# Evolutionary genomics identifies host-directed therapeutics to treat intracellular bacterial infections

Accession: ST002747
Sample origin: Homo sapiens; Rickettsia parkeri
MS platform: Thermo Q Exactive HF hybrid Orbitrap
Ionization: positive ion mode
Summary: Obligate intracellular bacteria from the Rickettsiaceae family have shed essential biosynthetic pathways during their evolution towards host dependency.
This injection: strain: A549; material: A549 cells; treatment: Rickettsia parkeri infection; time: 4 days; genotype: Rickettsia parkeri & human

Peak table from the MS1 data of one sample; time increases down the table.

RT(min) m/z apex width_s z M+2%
1.04 362.8020 6.9e5 2 - -
1.04 133.9268 6.8e5 3 - -
1.04 197.0008 6.6e5 3 - -
1.04 156.9906 6.2e5 7 - -
1.04 160.9694 6.2e5 2 - -
1.04 71.9709 5.4e5 2 - -
1.04 403.8286 4.8e5 5 - -
1.04 295.8706 4.7e5 2 - -
1.04 404.8280 4.6e5 3 - -
1.04 118.9428 4.5e5 3 - -
1.04 411.8194 4.3e5 4 - -
1.04 70.0652 4.1e5 9 - -
1.04 71.9721 3.7e5 3 - -
1.04 115.9793 3.5e5 3 - -
1.04 279.8574 3.2e5 2 - -
1.04 182.9694 3.1e5 8 - -
1.04 174.9532 2.6e6 20 - -
1.04 184.1695 2.3e6 1 - -
1.04 320.8841 1.9e6 15 - -
1.04 172.1331 1.5e6 1 - -
1.04 441.0401 1.4e6 1 - -
1.04 262.1646 1.0e6 1 - -
1.04 313.1432 9.7e5 15 - -
1.04 355.8760 9.0e5 5 - -
1.04 274.1649 9.0e5 2 - -
1.04 395.7950 7.5e5 4 - -
1.04 327.0079 7.3e5 11 - -
1.04 495.7201 6.5e5 2 - -
1.04 202.9960 5.9e5 21 - -
1.04 397.7938 5.6e5 3 - -
1.04 170.9609 5.0e5 19 - -
1.04 322.8828 4.8e5 4 - -
1.04 174.9568 4.5e5 21 - -
1.04 356.7665 4.1e5 2 - -
1.04 149.9403 4.0e5 2 - -
1.04 176.9526 3.9e5 4 - -
1.04 357.8764 3.8e5 3 - -
1.04 127.9676 3.4e5 16 - -
1.04 183.0316 3.3e5 17 - -
1.04 198.1768 2.8e5 7 - -
1.04 119.0855 2.2e5 3 - -
1.05 142.9911 2.0e6 22 - -
1.05 204.1019 1.8e6 1 - -
1.05 165.1022 1.1e6 1 - -
1.05 197.0785 1.1e6 2 - -
1.05 162.0758 1.1e6 4 - -
1.05 158.1539 1.1e6 4 - -
1.05 64.0159 9.4e5 9 - -
1.05 204.1229 9.4e5 2 - -
1.05 125.9722 9.0e5 19 - -
1.05 175.0964 8.8e5 2 - -
1.05 143.9808 8.1e5 17 - -
1.05 264.0225 7.5e5 2 - -
1.05 229.1411 7.4e5 2 - -
1.05 179.1179 6.0e5 2 - -
1.05 190.9782 5.3e5 17 - -
1.05 136.0757 4.2e5 2 - -
1.05 183.1377 4.0e5 4 - -
1.05 153.0910 3.6e5 6 - -
1.05 190.9669 2.6e5 9 - -
1.05 94.0651 2.4e5 3 - -
1.06 107.0702 1.3e6 2 - -
1.06 89.0597 7.2e5 2 - -
1.06 432.2376 5.7e5 2 - -
1.06 250.1648 2.9e5 2 - -
1.06 249.1694 2.6e6 2 - -
1.06 177.0691 2.3e6 2 - -
1.06 266.1960 2.1e6 2 - -
1.06 182.9929 1.1e6 21 - -
1.06 413.0089 6.6e5 2 - -
1.06 88.0215 6.3e5 2 - -
1.06 267.0790 6.3e5 2 - -
1.06 231.1589 6.3e5 2 - -
1.06 234.1335 5.1e5 3 - -
1.06 205.1006 4.6e5 2 - -
1.06 187.9808 3.9e5 4 - -
1.06 183.0836 3.9e5 2 - -
1.06 134.0634 3.4e5 2 - -
1.06 230.0845 3.1e5 14 - -
1.07 102.0914 2.5e6 2 - -
1.07 279.0931 2.0e6 2 - -
1.07 185.9888 1.7e6 22 - -
1.07 272.1854 1.0e6 2 - -
1.07 264.1804 9.9e5 2 - -
1.07 182.9944 9.8e5 2 - -
1.07 204.1131 7.6e5 2 - -
1.07 255.1588 6.4e5 3 - -
1.07 260.1855 3.4e5 4 - -
1.07 209.1174 3.0e5 2 - -
1.07 139.0754 2.8e5 5 - -
1.07 302.2324 2.6e5 2 - -
1.07 108.0807 2.6e5 10 - -
1.07 199.1330 2.4e5 4 - -
1.07 110.5218 2.5e6 5 - -
1.07 122.0600 8.0e5 2 - -
1.07 199.9752 4.6e5 11 - -
1.07 311.1850 4.6e5 2 - -
1.07 173.1283 4.0e5 2 - -
1.07 88.0505 3.0e5 10 - -
1.07 201.9910 2.9e5 19 - -
